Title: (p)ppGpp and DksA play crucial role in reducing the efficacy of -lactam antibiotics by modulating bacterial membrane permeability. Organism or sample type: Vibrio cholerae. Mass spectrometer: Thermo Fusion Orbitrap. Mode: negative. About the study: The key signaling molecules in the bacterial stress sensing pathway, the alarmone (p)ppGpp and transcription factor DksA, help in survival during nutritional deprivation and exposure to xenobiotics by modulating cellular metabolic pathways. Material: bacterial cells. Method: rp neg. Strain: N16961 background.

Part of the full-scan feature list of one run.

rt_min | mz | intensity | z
0.73 | 211.0016 | 3.3e4 | -
0.73 | 98.9738 | 1.1e4 | -
0.76 | 166.8350 | 1.6e4 | -
0.76 | 211.8744 | 1.2e4 | -
0.76 | 154.8985 | 1.2e4 | -
0.76 | 587.0302 | 9.1e3 | -
0.76 | 207.0511 | 7.6e3 | -
0.79 | 343.9951 | 2.8e4 | -
0.79 | 195.0513 | 2.2e4 | -
0.79 | 161.0456 | 2.2e4 | -
0.79 | 272.0003 | 1.4e4 | -
0.79 | 211.8310 | 9.5e3 | -
0.79 | 218.0672 | 8.5e3 | -
0.79 | 128.8813 | 7.9e3 | -
0.79 | 609.0842 | 7.6e3 | -
0.79 | 188.8660 | 5.6e3 | -
0.82 | 459.0452 | 3.2e4 | -
0.82 | 201.0881 | 3.1e4 | -
0.82 | 687.1075 | 2.7e4 | -
0.82 | 380.0035 | 2.6e4 | -
0.82 | 439.0768 | 2.5e4 | -
0.82 | 274.1048 | 2.5e4 | -
0.82 | 149.0455 | 2.4e4 | -
0.82 | 665.2152 | 2.2e4 | -
0.82 | 465.9741 | 2.1e4 | -
0.82 | 358.0911 | 1.8e4 | -
0.82 | 334.1258 | 1.8e4 | -
0.82 | 199.0013 | 1.7e4 | -
0.82 | 755.1101 | 1.5e4 | -
0.82 | 588.0755 | 1.5e4 | -
0.82 | 342.0597 | 1.3e4 | -
0.82 | 91.0138 | 1.2e4 | -
0.82 | 658.9860 | 1.2e4 | -
0.82 | 231.8634 | 1.1e4 | -
0.82 | 587.0911 | 1.1e4 | -
0.82 | 142.0508 | 1.0e4 | -
0.82 | 103.0035 | 8.5e3 | -
0.82 | 241.7936 | 7.2e3 | -
0.82 | 353.9958 | 7.1e3 | -
0.82 | 590.0799 | 6.9e3 | -
0.82 | 237.8977 | 4.2e3 | -
0.85 | 227.8944 | 3.1e4 | -
0.85 | 135.9018 | 2.9e4 | -
0.85 | 127.8701 | 2.7e4 | -
0.85 | 580.0468 | 2.5e4 | -
0.85 | 380.9874 | 2.5e4 | -
0.85 | 203.8444 | 2.1e4 | -
0.85 | 170.8708 | 2.0e4 | -
0.85 | 177.8448 | 1.9e4 | -
0.85 | 187.8736 | 1.6e4 | -
0.85 | 165.8440 | 1.6e4 | -
0.85 | 604.0704 | 1.5e4 | -
0.85 | 118.9267 | 1.4e4 | -
0.85 | 337.0558 | 1.3e4 | -
0.85 | 136.8941 | 1.3e4 | -
0.85 | 179.8419 | 1.2e4 | -
0.85 | 130.9440 | 1.2e4 | -
0.85 | 390.0324 | 1.2e4 | -
0.85 | 174.8871 | 1.1e4 | -
0.85 | 196.9439 | 9.9e3 | -
0.85 | 137.8989 | 9.7e3 | -
0.85 | 189.8707 | 9.6e3 | -
0.85 | 345.0108 | 7.9e3 | -
0.85 | 279.7673 | 7.3e3 | -
0.85 | 159.8600 | 6.7e3 | -
0.85 | 90.9946 | 6.6e3 | -
0.85 | 366.0710 | 6.3e3 | -
0.85 | 524.9395 | 5.3e3 | -
0.88 | 191.0197 | 3.3e4 | -
0.88 | 180.8996 | 2.7e4 | -
0.88 | 456.0665 | 2.5e4 | -
0.88 | 122.8940 | 2.1e4 | -
0.88 | 164.9272 | 2.0e4 | -
0.88 | 399.0465 | 1.7e4 | -
0.88 | 218.8172 | 1.4e4 | -
0.88 | 124.8944 | 1.2e4 | -
0.88 | 172.8678 | 1.1e4 | -
0.88 | 182.8967 | 9.7e3 | -
0.88 | 276.9886 | 9.2e3 | -
0.88 | 126.8809 | 8.9e3 | -
0.88 | 169.8336 | 7.7e3 | -
0.88 | 328.0804 | 7.3e3 | -
0.88 | 189.8614 | 4.9e3 | -
0.91 | 212.9548 | 3.3e4 | -
0.91 | 222.9103 | 3.3e4 | -
0.91 | 206.9727 | 3.3e4 | -
0.91 | 252.9733 | 3.2e4 | -
0.91 | 297.8500 | 2.8e4 | -
0.91 | 261.8733 | 2.6e4 | -
0.91 | 224.9107 | 2.6e4 | -
0.91 | 177.9127 | 2.1e4 | -
0.91 | 230.9912 | 1.9e4 | -
0.91 | 360.9709 | 1.8e4 | -
0.91 | 136.9097 | 1.5e4 | -
0.91 | 255.8839 | 1.5e4 | -
0.91 | 199.8995 | 1.3e4 | -
0.91 | 226.8240 | 1.2e4 | -
0.91 | 289.8902 | 1.0e4 | -
0.91 | 168.9489 | 1.0e4 | -
0.91 | 304.9917 | 9.8e3 | -
